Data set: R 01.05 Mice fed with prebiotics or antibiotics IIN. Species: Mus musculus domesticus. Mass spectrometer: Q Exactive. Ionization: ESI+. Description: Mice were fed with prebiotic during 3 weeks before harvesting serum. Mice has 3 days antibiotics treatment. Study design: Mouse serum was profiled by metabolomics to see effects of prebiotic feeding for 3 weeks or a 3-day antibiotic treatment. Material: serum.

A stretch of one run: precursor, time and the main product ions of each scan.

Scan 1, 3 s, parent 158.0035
125.0030	999
55.9354	750
97.0084	656
106.9926	494
128.9512	187
78.9979	158
146.9617	149
72.9380	128
135.9458	124
111.9690	119
90.9486	76
153.9563	70
70.9427	62
88.9693	56
54.9478	48
53.0397	47
125.9616	47
129.9795	45

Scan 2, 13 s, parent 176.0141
125.0031	999
106.9927	519
55.9354	465
97.0084	426
128.9514	287
158.0033	244
146.9619	165
135.9460	122
176.0140	102
78.9980	102
153.9565	83
88.9695	76
158.9619	74
107.9513	62
125.9618	59
90.9486	48
72.9381	47
130.0089	40

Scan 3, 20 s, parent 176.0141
125.0032	999
106.9927	452
97.0084	434
55.9354	398
158.0035	247
128.9514	246
146.9618	130
135.9457	129
78.9979	128
176.0133	110
72.9380	66
88.9694	61
158.9621	48
130.0656	47
90.9488	46
125.9617	44
153.9568	42
107.9516	34

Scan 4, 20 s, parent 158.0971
125.0032	999
97.0084	617
55.9354	603
158.0970	482
106.9927	470
128.9514	158
78.9980	132
146.9619	99
135.9458	90
72.9381	84
111.9690	80
90.9486	74
53.0396	71
153.9561	67
141.0186	55
95.0501	48
107.9512	47
125.9615	45

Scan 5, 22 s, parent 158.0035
125.0031	999
97.0084	637
106.9927	495
55.9355	401
78.9979	136
128.9512	112
111.9689	86
146.9619	78
70.9429	66
72.9381	65
135.9463	56
53.0396	56
153.9563	44
141.0186	39
90.9485	38
125.9616	36
54.9479	32
95.0500	29

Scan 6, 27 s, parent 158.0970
125.0031	999
97.0084	672
55.9354	579
158.0970	511
106.9927	476
128.9513	176
78.9979	152
146.9619	102
72.9382	95
111.9690	89
135.9458	81
53.0396	70
90.9486	67
153.9564	61
70.9427	55
95.0500	55
141.0186	44
129.9796	44

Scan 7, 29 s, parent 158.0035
125.0031	999
97.0084	607
106.9927	457
55.9354	397
78.9979	135
128.9513	95
53.0396	77
111.9692	73
146.9618	70
95.0501	63
72.9381	60
135.9462	59
70.9427	54
125.9614	42
54.9479	41
153.9568	36
141.0186	36
90.9484	31

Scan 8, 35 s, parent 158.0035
125.0031	999
97.0084	637
106.9927	442
55.9354	375
78.9980	149
128.9514	114
111.9689	77
146.9615	71
72.9380	71
53.0396	67
135.9459	49
70.9427	45
129.9795	38
153.9563	38
158.0036	34
141.0186	34
95.0500	32
88.9692	31

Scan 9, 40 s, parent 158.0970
125.0031	999
158.0970	876
55.9354	779
97.0084	607
106.9927	494
128.9514	194
146.9617	160
72.9381	139
56.9658	138
78.9980	138
111.9690	121
135.9460	109
141.0188	93
53.0396	89
153.9561	87
95.0500	85
70.9427	81
125.9616	72

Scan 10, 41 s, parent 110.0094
105.0040	999
86.9936	781
100.0251	715
68.9831	458
56.9658	238
82.0147	191
63.9811	21
58.9987	20
63.0374	18

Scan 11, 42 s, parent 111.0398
56.9658	999
87.9943	218
106.0046	203
101.0258	162
69.9839	102
61.0407	46
105.0042	37
83.0154	33
86.9939	30
55.0554	25
102.0232	25

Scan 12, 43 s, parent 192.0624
128.0197	999
100.0251	240
110.0095	130
82.0147	126
146.0303	126
86.9936	119
68.9831	94
105.0040	92
118.0352	72
124.9233	45
79.8823	41
96.0430	39
110.0748	36

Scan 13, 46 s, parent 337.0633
337.0625	999
132.0038	175
204.0249	157
279.0573	121
62.9827	92
175.0459	64
203.0768	57
138.0532	45
146.0195	43
221.0892	40
178.0102	39
217.0567	34
233.0514	31
247.0669	30
261.0466	27
72.0818	22
268.0051	22
243.7239	19

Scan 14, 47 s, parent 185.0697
84.9606	999
116.8916	221
102.9710	177
143.9973	83
120.9823	49
78.0359	48
58.0606	45
64.9433	41

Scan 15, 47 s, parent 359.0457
359.0446	999
62.9827	236
269.0488	234
132.0035	97
199.9915	83
204.0250	66
301.0387	65
96.9225	56
287.0596	53
257.0490	48
146.0195	45
255.0336	41
134.0193	27
114.8932	24
112.8963	22
122.9251	21
243.0337	20
189.0619	19

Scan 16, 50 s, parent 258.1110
104.1077	999
258.1107	236
125.0004	175
86.0974	143
60.0818	130
184.0742	61
71.0738	13
98.9849	12

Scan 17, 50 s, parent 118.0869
118.0869	999
59.0740	188
58.0661	169
109.1232	6
110.1270	6

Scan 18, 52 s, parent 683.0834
390.9922	999
683.0820	513
300.9976	153
331.0544	81
566.9432	54
443.2662	49
331.1456	49
57.0760	40

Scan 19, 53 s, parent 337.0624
337.0627	999
204.0250	154
279.0580	120
132.0040	106
62.9828	55
146.0194	54
203.0771	45
175.0458	36
233.0521	35
235.0660	32
217.0582	29
138.0532	29
178.0087	26
247.0675	25
217.0177	24
77.9692	20

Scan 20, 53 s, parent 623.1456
331.0540	999
623.1420	195
287.0561	167
56.9657	157
225.0559	102
305.0665	60
243.0665	57
68.9069	37
261.0762	35
277.7717	32
151.8721	31
109.9307	28

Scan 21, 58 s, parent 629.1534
337.0626	999
629.1547	292
315.0806	136
204.0252	124
132.0040	92
279.0583	85
203.0774	66
62.9827	43
160.0612	43
175.0468	36
247.0669	33
138.0535	26
221.0893	26
178.0081	24
160.0353	24
68.9558	22
132.0658	19
66.9174	19

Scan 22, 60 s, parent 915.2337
331.0534	999
623.1388	200
287.0563	139
56.9657	106
225.0553	81
243.0660	73
305.0661	58
269.0448	43
199.0756	30
349.0572	23
651.1794	18
125.1080	18
261.0763	16
485.1914	15
173.9373	13

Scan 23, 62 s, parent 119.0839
73.0851	999
72.0817	298
56.0586	181
55.0553	65
102.0557	16

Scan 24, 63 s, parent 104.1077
104.1078	999
58.0662	389
60.0818	280
87.0448	17
76.0402	10
58.0297	8
86.0607	7
61.0294	6
58.0088	5

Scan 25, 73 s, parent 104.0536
61.0117	999
56.0505	480
58.0662	133
60.0817	37

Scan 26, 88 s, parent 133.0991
87.1003	999
86.0970	214
70.0739	120
69.0707	61

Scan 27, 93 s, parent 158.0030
125.0027	999
97.0081	573
106.9924	423
78.9977	146
55.9352	98
53.0395	75
95.0496	43
111.9686	34
158.0028	33
112.0757	29
128.9511	22
141.0187	18
141.0008	18
129.9793	17
72.9376	16
70.9427	16
112.1128	15
120.0239	14

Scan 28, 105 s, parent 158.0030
125.0027	999
97.0081	607
106.9924	418
78.9977	145
55.9352	100
53.0394	69
128.9508	41
95.0496	41
141.0182	39
146.9615	36
158.0027	34
111.9687	30
141.0008	28
72.9377	27
112.0761	27
67.8798	22
70.9425	21
54.9477	20

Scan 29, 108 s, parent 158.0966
125.0028	999
97.0081	654
106.9924	525
158.0965	514
55.9353	159
78.9977	159
53.0395	63
141.0182	52
95.0497	50
111.9689	40
146.9612	31
70.9425	30
128.9506	28
135.9449	25
112.0761	25
72.9378	24
56.0503	23
54.9477	22

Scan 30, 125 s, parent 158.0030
125.0027	999
97.0081	597
106.9923	449
55.9352	148
78.9977	133
53.0394	68
111.9688	51
128.9510	39
95.0498	38
141.0182	34
70.9424	32
146.9614	28
72.9378	27
129.9791	24
158.0032	23
135.9455	23
153.9562	22
54.9477	22
